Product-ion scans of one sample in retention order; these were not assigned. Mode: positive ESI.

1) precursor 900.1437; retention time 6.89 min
- 99.079	26
- 115.068	25
- 117.082	25
- 175.127	22
- 233.172	40
- 244.164	19
- 319.157	18
- 352.133	19
- 448.294	48
- 467.299	18
- 679.463	19
- 737.503	28
- 897.970	23
- 900.144	100

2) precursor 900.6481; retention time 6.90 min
- 87.041	20
- 101.091	19
- 186.123	36
- 224.181	27
- 233.173	43
- 291.220	17
- 447.301	43
- 448.324	19
- 515.768	18
- 621.425	18
- 622.425	17
- 795.560	30
- 866.485	17
- 900.656	100

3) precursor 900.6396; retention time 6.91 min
- 101.094	36
- 115.071	76
- 117.086	34
- 157.119	37
- 175.132	57
- 233.171	45
- 331.224	45
- 360.249	36
- 447.282	33
- 563.378	32
- 621.425	65
- 795.547	48
- 897.748	35
- 900.647	100

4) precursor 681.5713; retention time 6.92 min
- 99.077	4
- 108.080	5
- 117.088	18
- 137.100	4
- 166.125	4
- 175.126	6
- 233.173	5
- 291.217	4
- 337.104	39
- 338.106	10
- 365.135	100
- 366.138	33
- 367.146	4
- 681.568	17

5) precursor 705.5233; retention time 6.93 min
- 99.074	8
- 101.091	6
- 108.084	8
- 115.072	8
- 117.087	31
- 118.089	6
- 173.149	11
- 175.129	24
- 233.181	7
- 283.264	22
- 349.260	7
- 365.135	100
- 366.138	17
- 690.712	7

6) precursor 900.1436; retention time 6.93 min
- 87.047	38
- 99.075	52
- 101.091	39
- 102.095	48
- 117.087	66
- 175.131	100
- 176.136	45
- 224.168	72
- 262.199	40
- 273.186	82
- 302.204	47
- 349.255	51
- 795.534	36
- 900.152	98

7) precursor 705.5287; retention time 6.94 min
- 108.082	15
- 115.072	12
- 115.106	14
- 117.086	59
- 137.103	11
- 159.137	11
- 173.150	15
- 175.131	24
- 176.134	9
- 204.151	9
- 233.173	18
- 283.265	11
- 365.136	100
- 366.138	17

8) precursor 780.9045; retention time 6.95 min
- 87.037	20
- 99.075	17
- 108.082	34
- 115.073	20
- 117.087	100
- 118.092	17
- 137.104	13
- 166.135	17
- 175.130	41
- 233.174	53
- 244.156	16
- 291.215	27
- 302.203	25
- 725.559	13

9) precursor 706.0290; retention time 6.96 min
- 99.075	9
- 101.093	16
- 115.070	7
- 115.106	14
- 117.086	49
- 166.126	7
- 173.151	16
- 175.131	36
- 231.163	6
- 233.174	21
- 283.263	19
- 291.213	9
- 365.137	100
- 366.134	20

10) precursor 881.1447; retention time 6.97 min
- 99.078	22
- 101.089	25
- 108.081	38
- 115.071	40
- 117.087	74
- 137.105	38
- 157.121	31
- 175.130	93
- 204.151	44
- 233.174	100
- 262.195	32
- 291.214	44
- 320.237	22
- 349.259	36

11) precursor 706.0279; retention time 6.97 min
- 87.036	12
- 99.076	8
- 108.081	14
- 115.072	10
- 115.106	13
- 117.087	31
- 173.153	16
- 175.132	30
- 195.147	12
- 233.176	30
- 234.178	7
- 283.263	12
- 365.139	100
- 366.136	21

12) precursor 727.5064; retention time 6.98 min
- 108.079	14
- 175.124	13
- 177.121	10
- 214.143	11
- 215.143	18
- 264.128	12
- 337.102	11
- 555.390	11
- 608.401	22
- 664.461	17
- 685.427	20
- 725.595	34
- 725.839	23
- 727.512	100

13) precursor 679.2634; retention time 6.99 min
- 174.077	2
- 175.130	4
- 337.104	40
- 338.108	7
- 365.135	100
- 366.138	27
- 367.145	3
- 677.490	2

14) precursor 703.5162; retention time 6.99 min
- 108.078	9
- 115.066	11
- 115.107	12
- 117.088	32
- 157.115	11
- 173.148	17
- 175.132	32
- 213.123	10
- 231.193	9
- 233.171	23
- 283.260	10
- 291.219	11
- 365.137	100
- 366.135	11

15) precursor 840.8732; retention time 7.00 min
- 117.085	38
- 118.088	18
- 163.077	23
- 251.132	20
- 262.201	21
- 311.247	16
- 323.263	17
- 470.279	20
- 532.889	16
- 760.594	16
- 837.914	21
- 838.384	19
- 838.916	18
- 840.868	100

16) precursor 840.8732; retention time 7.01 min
- 89.050	14
- 117.087	32
- 133.081	16
- 175.131	28
- 225.170	13
- 233.177	21
- 253.185	12
- 350.259	13
- 380.759	15
- 454.324	12
- 837.373	12
- 837.899	19
- 838.897	49
- 840.868	100

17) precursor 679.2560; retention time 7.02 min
- 117.090	3
- 138.048	2
- 337.106	44
- 338.108	14
- 365.135	100
- 366.141	14
- 367.148	3

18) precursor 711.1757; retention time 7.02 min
- 99.074	10
- 108.081	15
- 117.087	16
- 166.121	13
- 177.166	9
- 215.142	13
- 291.219	12
- 365.135	100
- 366.136	53
- 367.137	15
- 541.410	9
- 707.572	24
- 708.581	19
- 709.602	11

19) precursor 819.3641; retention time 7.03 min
- 87.042	19
- 101.092	22
- 116.076	18
- 117.088	27
- 157.121	66
- 163.074	18
- 175.132	48
- 233.174	29
- 302.698	18
- 349.294	23
- 467.788	18
- 815.628	17
- 816.398	20
- 819.355	100

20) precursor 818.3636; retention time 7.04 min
- 75.019	16
- 81.026	16
- 108.083	19
- 117.087	30
- 137.104	33
- 245.164	21
- 251.129	19
- 435.271	15
- 456.825	17
- 584.393	17
- 705.455	15
- 815.544	20
- 816.065	17
- 818.357	100

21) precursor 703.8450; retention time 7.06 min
- 99.078	13
- 108.082	12
- 115.069	11
- 117.086	26
- 137.103	16
- 157.121	6
- 175.131	26
- 233.168	17
- 291.221	7
- 309.286	7
- 310.282	7
- 365.135	100
- 366.139	34
- 525.039	7

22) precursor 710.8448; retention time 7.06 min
- 117.087	6
- 137.103	13
- 157.116	5
- 196.135	6
- 233.176	5
- 273.190	7
- 291.222	6
- 293.208	5
- 337.241	5
- 365.134	100
- 366.141	30
- 563.383	6
- 707.578	36
- 708.584	13

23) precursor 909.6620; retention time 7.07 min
- 87.040	26
- 99.077	43
- 101.095	22
- 108.081	28
- 115.071	55
- 117.088	60
- 137.103	32
- 166.127	33
- 175.130	83
- 204.152	57
- 215.163	30
- 233.174	100
- 262.201	31
- 291.218	59

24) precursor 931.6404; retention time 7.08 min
- 175.127	5
- 186.123	5
- 241.025	4
- 276.201	4
- 360.251	4
- 588.717	4
- 621.420	4
- 911.632	9
- 912.689	4
- 921.150	4
- 927.694	4
- 929.157	17
- 929.653	13
- 931.641	100

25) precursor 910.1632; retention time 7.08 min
- 101.091	23
- 115.072	41
- 117.088	26
- 157.118	35
- 159.134	19
- 166.127	22
- 175.131	100
- 195.144	18
- 204.150	17
- 233.176	75
- 262.195	45
- 291.221	69
- 349.263	19
- 541.408	16

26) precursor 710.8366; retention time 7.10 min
- 117.086	11
- 175.131	13
- 213.867	6
- 233.170	6
- 234.833	6
- 273.171	6
- 365.137	100
- 366.142	29
- 367.140	10
- 389.246	7
- 447.288	10
- 707.571	21
- 708.584	14
- 708.775	6

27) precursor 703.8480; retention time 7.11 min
- 87.037	13
- 108.083	28
- 115.070	15
- 117.088	50
- 137.104	21
- 157.120	9
- 166.128	17
- 175.132	26
- 233.173	29
- 234.175	10
- 262.198	10
- 365.135	100
- 366.117	9
- 366.141	12

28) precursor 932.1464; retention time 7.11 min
- 157.120	3
- 243.155	2
- 505.335	4
- 621.423	3
- 679.446	2
- 737.495	4
- 921.139	2
- 927.710	2
- 929.165	11
- 929.670	18
- 930.157	10
- 930.203	5
- 930.612	3
- 932.144	100

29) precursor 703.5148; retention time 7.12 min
- 87.038	15
- 99.074	14
- 108.080	27
- 117.086	45
- 137.105	11
- 166.123	21
- 175.129	21
- 231.156	6
- 233.175	33
- 365.137	100
- 366.140	9
- 461.248	7
- 701.358	6
- 701.580	8

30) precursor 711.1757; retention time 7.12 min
- 117.088	26
- 137.102	24
- 157.120	26
- 166.126	29
- 175.130	81
- 365.138	100
- 366.137	67
- 447.296	22
- 505.338	23
- 707.569	33
- 707.630	21
- 708.589	38
- 708.804	32
- 709.577	27

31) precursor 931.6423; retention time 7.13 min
- 186.121	3
- 235.158	2
- 389.260	3
- 563.391	2
- 621.418	4
- 679.470	4
- 737.510	3
- 795.544	2
- 927.690	4
- 928.152	2
- 929.161	16
- 929.670	10
- 929.758	2
- 931.641	100

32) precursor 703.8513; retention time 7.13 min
- 87.038	12
- 99.075	12
- 108.081	24
- 115.070	13
- 117.087	65
- 137.104	36
- 157.119	17
- 166.122	20
- 175.131	33
- 195.150	13
- 204.153	19
- 233.172	25
- 365.137	100
- 366.138	20

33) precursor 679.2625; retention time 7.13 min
- 283.260	2
- 337.106	53
- 338.108	14
- 365.135	100
- 366.140	26
- 367.147	2

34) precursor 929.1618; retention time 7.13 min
- 99.072	26
- 175.065	26
- 186.121	38
- 230.141	24
- 233.176	25
- 281.172	24
- 291.222	22
- 563.381	47
- 564.367	22
- 619.412	23
- 737.494	36
- 740.040	22
- 853.575	28
- 929.166	100

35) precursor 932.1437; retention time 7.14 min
- 117.089	3
- 175.128	3
- 177.111	2
- 186.122	6
- 215.147	4
- 302.204	3
- 563.381	4
- 795.558	4
- 922.145	3
- 929.166	11
- 929.664	29
- 930.170	8
- 930.637	5
- 932.145	100

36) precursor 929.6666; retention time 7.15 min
- 157.104	18
- 186.122	17
- 244.164	29
- 291.215	16
- 447.293	21
- 505.362	21
- 563.373	29
- 621.407	19
- 679.447	17
- 737.497	19
- 795.556	19
- 853.584	19
- 927.705	19
- 929.665	100

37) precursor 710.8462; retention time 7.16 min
- 108.081	10
- 115.071	8
- 117.086	15
- 137.103	14
- 175.128	13
- 195.146	9
- 233.174	11
- 302.210	13
- 365.135	100
- 366.137	32
- 367.141	9
- 447.294	8
- 707.574	11
- 708.584	10

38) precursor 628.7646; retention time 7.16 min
- 108.079	55
- 117.089	69
- 137.096	55
- 175.069	66
- 189.005	57
- 193.768	100
- 232.110	67
- 233.168	49
- 251.814	70
- 254.198	46
- 261.128	78
- 283.271	48
- 447.291	62
- 625.529	90

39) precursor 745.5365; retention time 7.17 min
- 99.077	43
- 108.081	46
- 115.107	39
- 117.086	100
- 137.104	19
- 157.116	28
- 166.126	33
- 173.151	36
- 175.130	88
- 185.133	24
- 214.156	18
- 215.157	33
- 233.175	58
- 291.213	17

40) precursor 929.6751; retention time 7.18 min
- 157.104	54
- 186.122	100
- 215.142	52
- 233.178	88
- 273.186	37
- 291.217	38
- 302.207	38
- 302.708	48
- 361.778	39
- 563.368	40
- 621.415	53
- 679.463	52
- 853.572	34
- 929.662	80

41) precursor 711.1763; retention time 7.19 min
- 101.090	25
- 108.083	28
- 115.072	41
- 117.085	60
- 175.133	25
- 177.121	25
- 186.119	25
- 215.147	28
- 233.171	35
- 349.263	31
- 365.131	100
- 366.137	46
- 367.138	31
- 707.577	27

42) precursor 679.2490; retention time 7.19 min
- 283.269	3
- 337.105	46
- 338.107	11
- 365.135	100
- 366.138	26
- 367.139	2
- 562.910	2

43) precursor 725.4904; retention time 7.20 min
- 117.087	70
- 175.129	61
- 186.125	23
- 233.175	32
- 302.210	19
- 305.872	21
- 325.227	24
- 357.211	20
- 495.266	20
- 551.321	19
- 607.388	34
- 663.453	55
- 664.456	30
- 725.491	100

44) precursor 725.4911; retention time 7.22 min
- 108.079	32
- 117.086	28
- 157.120	23
- 175.137	21
- 176.133	21
- 193.773	17
- 195.146	14
- 215.143	14
- 467.309	14
- 552.339	13
- 607.383	30
- 663.451	47
- 664.457	38
- 725.498	100

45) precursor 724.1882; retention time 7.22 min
- 155.074	45
- 175.091	47
- 215.154	28
- 439.211	30
- 495.238	30
- 495.267	33
- 551.358	39
- 552.334	30
- 583.882	33
- 607.384	63
- 663.453	100
- 664.455	37
- 685.442	32
- 724.180	38

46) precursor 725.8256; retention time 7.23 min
- 99.076	30
- 101.090	40
- 117.085	100
- 155.076	35
- 157.123	42
- 175.129	56
- 233.176	45
- 437.278	31
- 505.335	34
- 607.392	71
- 663.454	92
- 664.468	42
- 718.502	46
- 724.177	33

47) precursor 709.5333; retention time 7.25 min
- 99.075	12
- 108.080	10
- 117.086	14
- 137.103	13
- 175.127	8
- 186.125	8
- 195.149	12
- 233.173	12
- 291.217	9
- 365.138	100
- 366.141	18
- 389.249	10
- 505.346	11
- 621.426	8

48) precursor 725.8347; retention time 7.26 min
- 117.086	23
- 157.121	20
- 166.132	11
- 175.130	27
- 213.116	13
- 233.171	28
- 291.218	20
- 320.239	15
- 447.294	12
- 563.389	13
- 663.452	43
- 664.453	15
- 724.177	31
- 725.828	100

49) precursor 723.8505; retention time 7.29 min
- 87.040	47
- 117.087	64
- 175.132	97
- 233.175	79
- 357.204	70
- 358.220	52
- 377.339	45
- 495.265	54
- 551.328	93
- 552.336	46
- 583.388	46
- 607.397	80
- 663.455	100
- 664.467	58

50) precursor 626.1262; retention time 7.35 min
- 117.086	5
- 243.941	3
- 245.937	4
- 247.932	3
- 269.934	3
- 274.932	4
- 331.952	3
- 478.992	3
- 540.005	5
- 541.008	5
- 559.021	3
- 622.030	10
- 623.033	100
- 624.037	22

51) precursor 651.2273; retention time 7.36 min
- 337.104	100
- 338.111	19
- 339.111	2
- 648.107	13
- 648.444	11
- 648.772	6
- 649.117	4
- 649.527	2

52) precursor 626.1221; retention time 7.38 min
- 108.081	7
- 117.086	5
- 137.103	4
- 175.132	8
- 233.174	4
- 245.935	3
- 247.933	4
- 265.935	3
- 475.995	3
- 540.012	4
- 541.004	6
- 622.027	14
- 623.033	100
- 624.035	21

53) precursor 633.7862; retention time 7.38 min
- 81.026	30
- 99.074	27
- 108.083	46
- 117.087	100
- 137.102	94
- 166.125	47
- 175.131	78
- 195.802	42
- 224.169	27
- 233.172	42
- 302.208	27
- 389.251	28
- 505.333	34
- 563.385	29

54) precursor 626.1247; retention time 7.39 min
- 108.081	6
- 117.088	7
- 137.105	4
- 175.131	5
- 233.174	4
- 247.931	3
- 289.945	3
- 393.973	3
- 478.992	3
- 541.008	6
- 559.021	4
- 622.027	11
- 623.033	100
- 624.036	24

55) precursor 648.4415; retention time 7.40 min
- 337.105	100
- 338.106	12
- 648.442	22

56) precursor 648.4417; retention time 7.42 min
- 108.081	3
- 175.129	3
- 337.105	100
- 338.109	17
- 648.440	25

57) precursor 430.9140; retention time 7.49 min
- 81.062	4
- 90.971	14
- 158.957	13
- 160.962	3
- 226.951	100
- 227.948	4
- 288.075	4
- 290.917	4
- 294.956	4
- 300.824	3
- 361.234	4
- 362.920	4
- 392.852	4
- 430.911	4

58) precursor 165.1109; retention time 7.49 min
- 83.054	10
- 107.056	7
- 114.955	5
- 119.089	7
- 122.071	4
- 123.082	8
- 124.081	9
- 125.067	7
- 126.057	4
- 148.085	39
- 149.062	5
- 149.102	5
- 151.129	4
- 165.113	100

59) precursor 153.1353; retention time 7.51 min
- 83.921	7
- 85.936	6
- 96.072	5
- 110.070	7
- 113.957	7
- 116.966	5
- 117.932	7
- 125.094	5
- 129.981	6
- 131.971	5
- 153.136	100

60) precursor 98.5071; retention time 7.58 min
- 77.993	16
- 82.990	10
- 86.999	100
- 88.946	6
- 89.999	5
- 96.003	65
- 97.007	10

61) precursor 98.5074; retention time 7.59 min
- 77.993	8
- 80.993	11
- 86.998	100
- 87.023	11
- 88.005	13
- 90.942	9
- 96.004	27
- 96.992	7

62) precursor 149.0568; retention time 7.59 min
- 90.896	5
- 97.024	5
- 99.942	7
- 105.010	7
- 105.028	22
- 106.033	6
- 118.955	5
- 127.992	5
- 128.946	5
- 130.005	6
- 132.003	11
- 149.057	100

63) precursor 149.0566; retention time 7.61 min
- 86.985	2
- 90.949	2
- 105.029	22
- 116.971	2
- 123.962	3
- 126.964	3
- 128.014	2
- 131.971	10
- 131.998	2
- 134.968	2
- 141.947	3
- 149.058	100

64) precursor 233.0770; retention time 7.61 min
- 105.031	15
- 113.957	13
- 131.983	8
- 148.988	8
- 168.946	12
- 178.998	20
- 187.028	7
- 190.959	7
- 192.976	12
- 206.997	9
- 208.981	9
- 209.066	17
- 215.022	9
- 233.077	100

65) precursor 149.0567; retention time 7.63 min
- 90.900	1
- 105.030	13
- 107.947	2
- 121.960	2
- 124.996	1
- 129.931	1
- 130.964	1
- 131.924	2
- 142.981	2
- 149.057	100

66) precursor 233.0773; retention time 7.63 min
- 116.959	4
- 140.000	4
- 172.132	4
- 174.892	4
- 178.991	4
- 181.964	4
- 182.960	6
- 190.989	5
- 192.975	13
- 197.013	10
- 208.975	5
- 215.019	13
- 220.108	5
- 233.079	100

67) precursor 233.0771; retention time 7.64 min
- 105.025	8
- 124.122	8
- 131.971	8
- 149.942	7
- 164.982	9
- 186.028	7
- 191.969	7
- 197.019	14
- 206.971	7
- 210.926	8
- 214.916	7
- 215.019	13
- 226.957	9
- 233.076	100

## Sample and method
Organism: Homo sapiens
Mass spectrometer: maXis
Study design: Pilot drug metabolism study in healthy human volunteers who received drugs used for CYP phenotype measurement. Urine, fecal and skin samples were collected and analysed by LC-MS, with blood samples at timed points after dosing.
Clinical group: healthy
Material: skin
Project: DrugMetabolism
MassIVE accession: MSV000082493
